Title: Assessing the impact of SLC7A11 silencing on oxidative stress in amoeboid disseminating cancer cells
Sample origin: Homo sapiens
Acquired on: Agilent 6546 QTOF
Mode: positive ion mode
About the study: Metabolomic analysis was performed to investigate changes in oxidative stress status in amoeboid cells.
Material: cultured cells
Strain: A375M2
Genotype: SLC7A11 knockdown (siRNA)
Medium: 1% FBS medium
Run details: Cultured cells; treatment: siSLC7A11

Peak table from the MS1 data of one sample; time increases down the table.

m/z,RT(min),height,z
508.998,7.47,1.2e4,1
524.964,7.47,8.7e3,-
296.121,7.47,7.4e3,-
471.039,7.47,7.2e3,-
583.153,7.47,6.2e3,-
684.957,7.47,6.1e3,-
493.031,7.47,5.4e3,-
497.165,7.49,2.5e4,1
330.128,7.49,1.3e4,-
376.145,7.49,7.5e3,1
352.110,7.49,5.5e3,-
322.135,7.50,7.1e3,-
122.081,7.52,5.6e3,-
273.029,7.54,2.4e4,-
218.057,7.54,1.5e4,-
199.143,7.54,8.4e3,1
253.114,7.55,2.6e4,1
127.072,7.55,6.5e3,-
470.966,7.55,6.3e3,-
127.061,7.57,1.9e4,-
448.983,7.57,1.7e4,1
236.088,7.57,1.0e4,1
624.945,7.57,6.4e3,-
206.047,7.59,1.0e4,-
153.995,7.59,9.2e3,-
469.140,7.59,7.9e3,-
319.025,7.59,7.6e3,-
154.085,7.59,6.4e3,-
278.905,7.59,6.2e3,-
160.075,7.60,2.2e4,1
122.096,7.62,1.8e4,-
183.112,7.62,7.4e3,-
200.139,7.62,7.3e3,-
286.175,7.62,6.5e3,-
236.909,7.62,5.6e3,-
325.185,7.64,8.0e3,-
243.133,7.64,7.7e3,-
225.122,7.64,6.8e3,-
273.143,7.65,2.4e4,1
227.137,7.65,1.5e4,-
169.096,7.65,1.3e4,-
118.086,7.65,5.5e3,-
239.966,7.67,1.1e4,-
247.128,7.67,6.2e3,-
196.916,7.70,1.2e4,-
450.809,7.70,8.6e3,-
218.910,7.70,6.4e3,-
176.979,7.70,6.2e3,-
626.768,7.70,5.5e3,-
117.931,7.72,1.3e4,-
126.936,7.72,9.7e3,-
136.930,7.72,8.5e3,-
158.968,7.72,8.4e3,-
282.892,7.72,7.4e3,-
240.169,7.74,6.0e3,-
233.890,7.74,5.5e3,-
218.054,7.75,1.2e4,-
394.851,7.75,6.3e3,-
397.206,7.77,9.7e3,1
118.927,7.77,6.9e3,-
109.942,7.77,6.8e3,-
497.164,7.79,6.9e3,-
410.817,7.80,7.6e3,-
258.881,7.80,7.2e3,-
198.072,7.80,7.1e3,-
155.081,7.80,6.5e3,-
102.942,7.82,7.6e3,-
396.884,7.82,7.1e3,-
266.111,7.82,6.7e3,-
668.937,7.82,5.8e3,-
477.008,7.84,1.2e4,-
325.185,7.84,1.1e4,1
379.232,7.84,5.6e3,-
279.065,7.85,8.3e3,-
498.990,7.87,6.1e3,-
630.990,7.89,9.1e3,1
325.068,7.89,8.4e3,-
186.075,7.89,8.3e3,-
169.133,7.90,2.6e4,1
167.081,7.90,2.5e4,1
503.208,7.90,1.8e4,1
165.030,7.90,1.3e4,-
132.052,7.90,1.3e4,-
153.101,7.90,1.1e4,-
131.056,7.90,8.7e3,-
652.969,7.90,7.9e3,-
117.057,7.90,7.6e3,-
439.050,7.90,6.9e3,-
492.973,7.90,6.7e3,-
148.075,7.90,6.7e3,-
150.062,7.90,6.5e3,-
444.142,7.90,6.4e3,-
106.072,7.90,6.4e3,-
168.065,7.90,5.7e3,-
167.089,7.92,2.3e4,-
210.049,7.92,1.6e4,-
104.049,7.92,7.9e3,-
369.110,7.92,7.2e3,-
577.937,7.92,6.3e3,-
243.169,7.92,5.9e3,-
